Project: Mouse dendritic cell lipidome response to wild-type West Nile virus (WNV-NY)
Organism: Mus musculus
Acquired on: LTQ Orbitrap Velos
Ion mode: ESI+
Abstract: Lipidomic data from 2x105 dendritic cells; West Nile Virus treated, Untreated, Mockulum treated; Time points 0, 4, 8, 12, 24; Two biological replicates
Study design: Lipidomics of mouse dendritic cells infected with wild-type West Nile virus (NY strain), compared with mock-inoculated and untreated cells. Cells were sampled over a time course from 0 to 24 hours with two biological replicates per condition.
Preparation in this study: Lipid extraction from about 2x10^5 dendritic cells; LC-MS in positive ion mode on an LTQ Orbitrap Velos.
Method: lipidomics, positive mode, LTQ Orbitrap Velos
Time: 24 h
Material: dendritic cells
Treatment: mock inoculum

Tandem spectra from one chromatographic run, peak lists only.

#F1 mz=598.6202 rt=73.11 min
327.3170 63
339.3397 73
353.4174 92
404.4088 82
411.2423 59
479.5457 138
501.2550 72
512.5299 83
525.5300 68
535.6105 65
538.4616 65
539.6387 110
540.4014 184
542.2984 94
563.5036 90
580.5549 999
581.5854 934
582.4933 122

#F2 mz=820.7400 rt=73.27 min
521.5485 237
522.5767 59
523.5736 146
535.5559 72
547.5554 195
548.5796 163
549.5781 999
550.6018 22
551.6359 39
561.5555 36
563.6702 62
575.5502 108
576.5947 23
577.6630 100
802.8610 51
803.8348 153

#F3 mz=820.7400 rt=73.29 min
521.4727 218
522.5142 55
523.4965 126
535.5190 83
547.5160 174
548.5558 159
549.5226 999
550.6138 30
551.6029 27
561.4771 57
563.5519 52
575.5563 126
577.5475 100
803.0214 29
803.8683 152

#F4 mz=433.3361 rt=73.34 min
85.1159 511
99.1162 209
127.0480 653
141.0920 666
149.0413 291
167.1329 52
275.1165 996
289.0569 999
293.2055 267
307.1895 310
318.9219 42
320.9216 500
322.8572 244
323.9047 49
377.1882 170
414.3630 41
415.4229 258
416.3387 198

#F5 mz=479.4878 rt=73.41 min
111.0799 32
125.0678 25
209.0641 31
219.2568 37
223.2400 22
227.1783 28
237.2749 39
241.2320 24
255.2054 77
265.3102 25
279.2942 25
387.3825 44
389.3820 54
405.3942 153
407.4291 117
425.4870 999
461.3779 71

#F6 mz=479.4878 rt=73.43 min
111.1287 25
209.1180 29
219.2302 25
227.2535 34
237.2168 48
241.2485 32
255.2280 57
265.3173 23
307.3491 22
389.4570 66
405.4218 178
407.4077 134
425.4719 999
426.0744 42
461.5022 83
462.4537 31

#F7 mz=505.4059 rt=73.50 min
209.1644 57
227.2012 83
253.0769 214
255.2266 55
263.2891 63
283.0931 69
344.1741 47
393.2911 91
433.5089 144
435.4004 78
445.4615 45
449.7410 58
459.4884 73
469.4603 85
478.3377 71
487.4654 891
488.3726 999
497.0315 53

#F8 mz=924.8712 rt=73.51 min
455.3540 141
479.4183 76
511.4222 149
576.7932 70
577.6439 326
579.6516 80
605.7156 69
624.6191 195
625.6337 457
637.5580 85
651.6473 229
678.6840 69
679.7304 155
763.8315 123
777.5544 75
851.1008 68
907.1235 718
907.9423 999

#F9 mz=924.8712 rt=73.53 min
339.3362 63
451.5435 118
479.4915 89
483.3578 77
507.5935 138
535.6493 107
576.6211 120
577.5902 251
603.5767 106
625.6569 222
627.5481 79
651.6968 239
653.7441 84
805.8440 70
865.0010 71
889.6409 96
906.9017 480
907.8467 999

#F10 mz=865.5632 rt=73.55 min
340.0038 131
347.3849 22
473.5088 623
490.7644 61
491.5677 999
566.5726 31
578.5145 50
592.6038 34
847.8042 67
848.6398 77

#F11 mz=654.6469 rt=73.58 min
213.1471 73
241.2027 349
255.2665 130
269.2460 383
283.3086 88
297.2649 121
311.2741 71
367.3779 73
381.4124 111
395.4548 144
409.4828 123
423.4726 731
437.4857 252
451.5009 999
465.5703 145
479.5358 245
636.7742 86
637.5051 340

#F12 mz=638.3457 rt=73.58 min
97.1025 28
111.1184 30
311.2974 23
337.0279 31
393.0912 89
394.0925 63
525.1865 87
526.1890 297
581.2484 141
582.2524 999

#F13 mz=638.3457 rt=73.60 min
526.3154 31
581.3641 156
582.2971 999
583.1996 41
619.7737 53
620.7335 129
621.4847 185

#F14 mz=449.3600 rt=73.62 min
85.1104 341
99.1096 246
141.0716 716
142.1256 790
143.0931 167
149.0170 101
150.0569 70
289.0538 251
290.1284 999
291.1604 728
307.1995 52
308.2052 313
309.1876 299
389.4119 91
393.1592 98
430.4671 92
431.4383 515
432.3822 77

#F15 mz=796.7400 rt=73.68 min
495.5572 56
496.5419 41
509.5092 121
521.4772 57
522.5302 179
523.5092 999
524.5134 403
525.5056 406
536.5304 34
537.5299 336
549.4854 44
550.6078 135
551.5402 601
552.5000 59
553.5355 94
565.5176 41
778.8475 51
779.7993 89

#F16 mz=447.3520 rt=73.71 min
99.0791 182
141.0529 699
149.0416 58
167.0309 21
287.8502 28
289.0807 999
307.1740 342

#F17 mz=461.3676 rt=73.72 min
83.0580 66
99.1163 357
113.0994 80
141.0966 727
148.9556 87
155.1627 544
167.0537 29
225.0754 34
289.1924 999
300.7102 30
301.8726 43
303.2051 810
307.2552 440
311.3799 34
321.1895 353
425.4579 70
443.5065 243
444.3718 29

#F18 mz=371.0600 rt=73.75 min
116.9694 129
118.9849 21
159.0168 26
195.0384 999
268.9529 68
311.0003 106
329.0110 129
353.0480 46
371.0590 70

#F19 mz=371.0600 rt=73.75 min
129.0482 41
147.1474 36
161.0594 42
194.9696 206
234.2226 52
243.2951 43
244.2411 69
258.1774 43
259.1599 129
260.2081 45
274.2509 54
288.3141 58
294.9732 91
310.9170 109
328.9769 999
352.2867 39
353.0882 198
355.0488 212

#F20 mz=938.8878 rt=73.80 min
465.6724 260
479.5561 301
507.7516 363
521.5657 252
538.6073 190
637.3769 184
665.6917 340
685.4100 240
686.4391 999
687.3977 442
707.7355 436
721.8657 187
735.8002 232
749.7657 198
777.7197 186
878.9897 211
921.0723 933
921.9064 532

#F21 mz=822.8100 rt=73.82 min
395.3982 81
409.3711 103
423.4298 169
437.4232 215
451.4799 134
465.4749 109
493.4927 75
521.6094 103
523.5234 297
535.5571 95
537.5764 79
548.5367 69
549.5684 660
550.5442 409
551.5433 999
563.5807 152
577.5702 200
805.6270 263

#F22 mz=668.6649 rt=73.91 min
255.2196 416
269.2470 128
283.1850 464
297.2457 122
311.2534 264
339.3542 127
353.3176 175
367.3543 147
381.3895 115
395.3889 340
409.4277 234
423.4296 999
437.4317 209
451.4756 818
465.5389 182
479.5114 335
650.7416 260
651.7300 215

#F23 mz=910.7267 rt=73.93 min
563.5815 284
565.6066 214
589.5704 378
593.4361 378
608.6733 559
609.7814 274
625.7635 184
651.8134 222
665.7300 252
831.6343 417
835.4861 164
847.7490 710
851.0361 199
862.8112 163
863.6879 536
877.8423 256
892.9889 752
893.8232 999

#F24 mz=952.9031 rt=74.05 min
483.3785 181
605.7507 329
621.3636 145
625.7606 125
651.7513 283
652.6807 160
653.7271 154
679.4554 109
693.8898 109
777.6969 157
791.8506 261
845.7637 473
863.8708 107
875.6625 343
905.5238 215
917.8677 176
934.9425 552
935.9449 999

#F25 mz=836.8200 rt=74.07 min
409.4580 203
423.4824 387
437.4531 288
451.4742 510
465.4712 241
479.5414 279
493.5006 201
521.5286 208
535.5732 169
537.5486 564
549.5513 370
550.5901 173
551.5641 353
563.5682 756
564.6125 487
565.5813 999
577.5679 372
819.8127 358

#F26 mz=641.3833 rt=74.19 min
194.9921 599
267.3195 96
367.4535 91
389.3194 96
497.6788 71
527.6202 81
543.8217 82
557.5043 75
564.6920 122
581.8045 77
583.5052 164
585.5514 160
599.7533 74
605.5500 143
622.6278 248
623.6593 999
624.5698 442
632.4184 73

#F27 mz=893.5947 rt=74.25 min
184.0826 40
277.2030 53
339.3467 45
340.0944 92
479.5537 37
501.5916 770
502.5641 41
519.5112 999
565.7289 66
591.7830 43
638.2752 40
641.4007 166
648.6669 41
665.7347 53
667.5413 47
875.9500 288
876.9949 248
878.3062 38

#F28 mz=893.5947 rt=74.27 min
339.9788 145
494.6541 86
502.4064 96
507.5874 74
519.5965 999
605.6636 97
622.5963 61
623.3990 65
636.6932 75
637.6334 71
640.3114 82
641.2623 161
655.8784 118
790.3507 79
858.4824 117
865.0764 93
875.8781 350
876.6549 85

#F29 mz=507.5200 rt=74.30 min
195.1626 31
219.2659 52
225.1594 34
237.2834 94
253.1814 42
255.2367 138
269.3345 31
271.3111 32
283.3487 41
285.3142 30
415.4388 52
433.4802 199
435.5324 207
448.4438 48
453.5039 999
454.5476 30
462.5408 30
490.5354 42

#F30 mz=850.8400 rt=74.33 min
395.4242 152
423.4714 271
437.4323 233
451.5092 244
465.4725 365
479.5735 105
493.5058 187
521.5620 128
549.5725 275
550.5868 445
551.5812 804
552.5813 109
575.6655 98
576.5953 254
577.6006 999
578.5876 566
579.5962 708
833.9445 292

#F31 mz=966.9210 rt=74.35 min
481.7971 158
497.4797 197
507.6167 227
521.3920 184
525.4050 238
535.6998 171
553.6016 135
567.7318 127
693.7240 205
763.8405 154
847.9329 220
909.5695 173
911.0594 133
930.9681 183
931.9353 198
937.3600 129
949.0652 999
949.9244 505

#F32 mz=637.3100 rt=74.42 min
393.0902 56
525.1855 173
581.2491 999
637.3114 398

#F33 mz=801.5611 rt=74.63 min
203.1568 71
219.1146 999
547.4269 37
548.4077 115
549.4036 110
560.2605 52
565.4197 20
728.3389 124
765.9709 35
782.6851 70
783.9208 258
784.5831 177

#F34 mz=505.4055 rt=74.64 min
125.1286 51
189.1519 44
227.1680 45
337.2206 51
359.3605 52
393.4542 60
415.4204 51
431.3678 47
433.5091 88
446.1063 59
447.3083 65
451.4827 47
459.4575 75
461.2406 47
463.3372 132
464.3653 51
487.5883 997
488.3311 999

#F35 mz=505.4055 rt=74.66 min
219.2594 49
235.2765 55
253.1707 59
295.2912 48
297.2509 51
323.1386 74
375.2514 48
379.3990 46
417.2133 49
444.9464 51
447.4818 48
449.4486 108
451.4019 67
469.2969 61
486.8124 53
487.6855 999
488.4161 577
496.8587 169

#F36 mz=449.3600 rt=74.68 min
99.1063 295
141.1558 798
142.1209 672
143.1570 156
149.1114 50
289.2698 343
290.2089 872
291.1750 999
307.2526 99
308.2088 323
309.2929 249
389.4005 86
391.6668 38
395.3949 40
418.7198 34
430.6858 49
431.5126 458
432.4339 128

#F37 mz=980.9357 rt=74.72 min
451.5034 131
567.5646 137
633.6876 178
679.7572 151
680.6372 129
707.7197 125
709.0656 163
721.7869 124
727.4714 129
729.3300 155
735.9839 121
749.9299 213
805.7993 216
933.3328 157
945.2037 200
951.2670 155
962.9926 999
963.9226 580

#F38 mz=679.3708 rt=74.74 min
185.1418 92
213.1964 113
223.2120 142
255.2988 176
359.3631 94
423.4366 233
479.3927 147
549.7089 132
552.5278 96
603.9379 163
607.5682 159
623.5861 392
634.2973 103
643.5075 145
652.5370 168
661.2368 999
661.9764 956
662.6346 911

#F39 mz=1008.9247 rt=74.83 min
451.5339 270
479.5750 501
507.6186 472
539.4592 237
567.5787 273
595.6661 245
623.6224 236
749.7686 161
763.8436 185
791.8124 176
805.8888 171
819.9270 161
833.9563 147
890.0884 137
931.9843 174
978.9542 326
991.1221 999
992.0015 218

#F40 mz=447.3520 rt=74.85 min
85.0839 291
99.1070 177
141.0601 775
148.9700 86
288.2710 82
289.1193 999
289.7970 30
307.1847 415

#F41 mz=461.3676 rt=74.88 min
83.0878 102
85.1183 272
99.1056 419
113.1501 42
141.0638 827
149.0038 131
155.0999 562
167.0527 40
287.9596 89
289.1103 999
301.0571 37
303.1066 867
307.1888 436
321.1399 532
401.3139 39
405.4116 28
443.4536 195
444.3578 32

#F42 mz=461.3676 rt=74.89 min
85.0919 313
113.0936 69
141.0252 704
149.0222 124
155.0279 483
167.0385 21
287.7747 55
289.1017 999
303.0602 844
307.1945 364
321.1595 356
365.1077 21
405.2999 20
433.2046 28
443.3481 254
444.3614 22

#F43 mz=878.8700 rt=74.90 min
395.4523 81
423.4822 215
437.5196 106
451.4811 206
465.4729 209
479.5064 132
493.5158 235
521.5702 106
577.5670 591
578.5760 573
579.5765 999
580.6533 81
603.5864 88
604.6133 276
605.6183 674
606.5979 150
607.6012 238
861.8473 347

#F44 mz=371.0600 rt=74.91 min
116.9693 127
118.9851 21
159.0166 25
195.0383 999
252.9576 20
268.9529 74
311.0002 108
329.0107 137
353.0477 44
371.0585 72

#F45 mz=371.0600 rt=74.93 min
147.0798 102
161.1171 105
162.1870 67
194.9885 176
203.2087 74
204.2500 84
234.1958 90
243.2249 74
244.2585 165
258.2677 89
259.1931 221
260.2522 102
288.2295 74
295.0114 88
311.0908 69
328.9850 999
352.9787 184
355.0926 477

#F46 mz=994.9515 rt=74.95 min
409.6578 115
479.5124 100
490.9394 127
497.4786 103
535.7309 184
553.7659 195
563.7552 133
637.6240 122
665.7057 169
693.7920 142
743.4706 122
763.7234 113
805.8374 131
833.9662 118
889.8209 110
965.0807 235
976.8959 999
977.8137 294

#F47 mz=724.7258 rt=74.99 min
283.3056 248
311.3571 571
364.4503 168
395.4631 212
423.4879 260
425.3845 73
437.6530 227
451.5409 981
465.5190 137
468.4655 87
502.3150 77
507.5847 209
535.6413 210
665.8063 79
688.7970 92
689.8152 106
706.7723 999
707.7383 516

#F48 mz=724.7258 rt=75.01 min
297.2391 87
311.3759 641
325.3775 130
339.3960 404
353.3812 96
364.4451 117
367.3394 232
409.4651 85
423.5194 383
451.5278 868
479.5619 633
535.6527 152
605.7748 91
688.8337 89
690.4858 106
695.1750 85
706.7622 999
707.7113 572

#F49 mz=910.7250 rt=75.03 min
472.3594 125
524.5775 224
608.6348 697
609.7400 726
628.7295 188
641.1083 189
654.8313 221
658.6511 404
716.5613 123
754.5259 308
780.6281 196
813.5702 125
817.4733 163
850.9171 165
863.8632 152
892.8834 999
893.6716 128
894.4277 189

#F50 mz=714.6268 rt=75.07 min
213.1135 47
369.3990 268
441.4731 131
443.1727 45
450.5066 999
455.2815 58
523.5482 62
529.5249 46
551.6161 287
587.4519 45
654.7029 94
655.4012 61
673.7186 67
679.5784 216
687.1381 49
695.8618 50
696.7360 642
697.6774 512

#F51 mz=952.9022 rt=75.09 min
551.6725 127
605.6062 425
607.6576 532
621.5452 310
627.6132 121
679.7090 176
701.1587 184
798.9514 171
845.6814 766
863.5968 172
875.7006 590
897.1707 138
905.8997 666
909.7847 162
918.1595 233
921.1268 149
935.0715 858
935.9753 999

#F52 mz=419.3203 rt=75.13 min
99.1389 47
127.0786 734
141.1413 93
148.9738 345
167.0861 45
195.1512 44
261.1478 154
262.3279 62
275.1642 999
289.1179 147
293.2086 343
300.9884 50
303.2671 55
359.3231 108
361.3344 110
363.1844 152
401.3886 682
402.4568 179

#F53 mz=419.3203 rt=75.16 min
71.0849 128
107.0816 116
113.1261 83
127.1084 808
141.1544 251
148.9880 386
166.8934 85
261.1276 220
275.1378 924
279.2362 86
289.1227 275
293.1427 276
307.2167 74
361.3196 76
363.2192 117
377.2639 85
401.3298 999
402.4285 172

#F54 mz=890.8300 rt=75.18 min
561.5784 46
563.5917 142
565.5924 137
575.6140 60
577.5984 215
589.5743 158
591.5750 999
592.2347 61
593.7152 168
603.6449 330
605.5741 387
617.6123 316
619.6313 575
631.6310 124
633.6304 120
647.6783 79
873.0312 106
873.9896 313

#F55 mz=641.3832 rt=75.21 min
194.9765 999
267.2747 88
373.3753 59
389.4700 68
401.6767 57
417.5134 58
515.7331 67
548.7374 58
571.7278 98
583.9027 76
585.4535 165
591.5917 59
597.5789 125
605.7244 103
609.4631 59
622.7089 440
623.6299 569
624.5540 356

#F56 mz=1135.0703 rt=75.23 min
833.7893 496
861.8511 999
862.6241 30
889.8759 104
1117.1802 24

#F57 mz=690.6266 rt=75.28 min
368.6872 74
369.4321 127
387.3885 67
496.3589 65
510.9165 109
532.7226 109
611.1227 96
618.4968 176
624.2014 67
631.0225 113
633.4961 78
637.6168 137
648.8412 71
655.7681 107
656.6578 88
663.1067 84
672.6528 999
673.5896 442

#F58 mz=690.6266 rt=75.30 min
239.1066 71
256.2415 163
280.2631 135
284.2780 204
307.2956 73
326.3020 83
338.1834 75
369.3862 190
507.0493 67
529.5293 70
618.8441 83
630.8057 75
634.4703 120
648.6491 176
654.7806 183
660.7861 75
672.7272 999
673.6674 360

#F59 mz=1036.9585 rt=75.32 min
479.4010 225
507.5607 289
567.4614 208
595.5964 217
623.6113 171
651.4873 258
707.6196 110
749.6550 125
763.7458 152
774.7557 100
777.7163 141
805.8009 159
833.5629 136
847.7891 110
903.9573 141
1007.1129 319
1018.9816 999
1019.8914 102

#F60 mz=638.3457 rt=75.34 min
337.0266 38
393.0904 75
394.0936 83
525.1860 92
526.1890 245
581.2488 157
582.2521 999

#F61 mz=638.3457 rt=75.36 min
526.2681 36
581.3959 271
582.3047 999
621.3382 384

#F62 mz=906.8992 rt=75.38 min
577.6323 99
578.6680 119
579.7252 125
603.6125 117
604.5691 544
605.6375 948
606.6398 668
607.6064 999
632.6282 154
633.7246 239
634.8898 153
635.8066 170
654.4185 105
661.9005 75
663.8763 101
879.1609 76
889.0383 130
889.8988 389

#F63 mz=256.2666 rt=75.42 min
97.0454 59
139.0569 151
141.0278 55
144.1089 91
148.0373 54
175.1116 72
179.1786 60
180.0305 182
183.2278 113
195.1126 142
196.1246 328
196.9450 87
211.1084 63
220.2187 123
221.1110 62
228.2678 246
238.1874 999
239.1813 788

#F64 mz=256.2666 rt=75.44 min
100.0222 53
137.0634 52
139.0676 73
149.9879 48
178.1052 70
179.9491 252
185.0851 50
186.1776 53
202.1845 72
208.1750 77
211.1520 82
214.2465 91
220.1346 84
223.2815 78
224.2543 73
228.2542 104
238.2248 999
239.1558 288

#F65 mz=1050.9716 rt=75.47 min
325.3502 185
339.3658 126
423.4671 128
493.5719 127
507.6587 249
609.6158 408
637.6857 299
665.6067 306
693.7969 143
749.7273 170
777.9133 203
805.7506 117
819.7020 116
848.0066 212
875.9431 143
889.7303 116
1021.3286 279
1033.1392 999

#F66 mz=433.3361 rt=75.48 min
98.9853 997
134.9838 33
147.0113 36
147.1187 85
148.8709 35
149.0249 999
208.9559 159
210.9523 248
242.1272 37
244.9989 187
302.7849 31
309.9300 33
321.0327 75
377.0963 128

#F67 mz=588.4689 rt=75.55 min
104.8492 528
113.9065 417
123.1180 584
123.9962 439
128.1095 676
142.1243 999
163.2132 432
286.8938 464
293.9526 524
314.9160 577
373.0237 481
376.6698 469
396.4185 528
399.7265 516
406.4206 473
456.7394 500
586.7275 520

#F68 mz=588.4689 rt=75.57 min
128.1376 180
142.1156 999
251.1897 57
263.2100 120
319.1702 62
406.2115 113
415.4389 60
447.4942 102
448.2323 122
461.4648 66
462.2315 86
514.8582 111
526.6964 75
528.5383 243
530.4492 86
553.4783 198
570.6110 972
571.5936 610

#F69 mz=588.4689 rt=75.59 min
142.1273 999
416.2614 94
435.2473 60
447.4078 123
461.4826 54
473.3511 58
489.2402 60
500.6041 60
528.4058 101
530.6035 64
533.0126 87
552.7350 96
553.5880 91
554.6453 81
560.8295 148
570.5580 830
571.5262 720
572.6381 113

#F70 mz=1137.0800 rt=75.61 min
295.7015 39
438.4923 47
833.8799 42
834.9132 454
835.8932 509
861.9315 81
862.8954 675
863.8971 999
875.2090 47
885.3215 57
891.1573 67
892.0500 212
1079.2916 73
1091.3184 49
1095.2924 57
1118.2955 142
1119.3276 296
1120.3309 160

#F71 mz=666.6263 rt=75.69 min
116.1137 103
121.1035 104
155.0769 109
161.8034 98
163.7944 89
285.1804 96
311.2980 174
331.7230 96
365.4029 115
368.2816 92
384.3702 109
415.0018 148
505.9044 128
509.1920 503
523.7328 98
532.0987 113
565.2537 258
621.3156 999

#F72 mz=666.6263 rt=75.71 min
369.4340 155
415.1734 31
608.4111 20
610.5372 38
621.3747 999
622.1770 44
631.7704 32
648.6098 92
649.7444 88

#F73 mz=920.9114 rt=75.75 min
283.2344 116
311.3242 264
507.4517 115
521.5558 174
620.7267 146
621.7351 154
635.5928 241
636.7086 424
647.7427 190
649.6196 999
661.6665 121
663.4686 104
664.7373 261
668.3765 342
669.4917 145
689.7921 141
902.9094 261
903.9503 244

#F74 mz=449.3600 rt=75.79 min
83.0740 67
85.0857 290
99.0880 324
100.0825 138
141.0817 724
142.1349 589
149.9985 89
289.2044 362
290.1414 999
291.1527 651
307.2422 123
308.2110 304
309.1555 398
389.2487 103
393.1475 101
403.3764 60
431.5271 471
432.6659 95
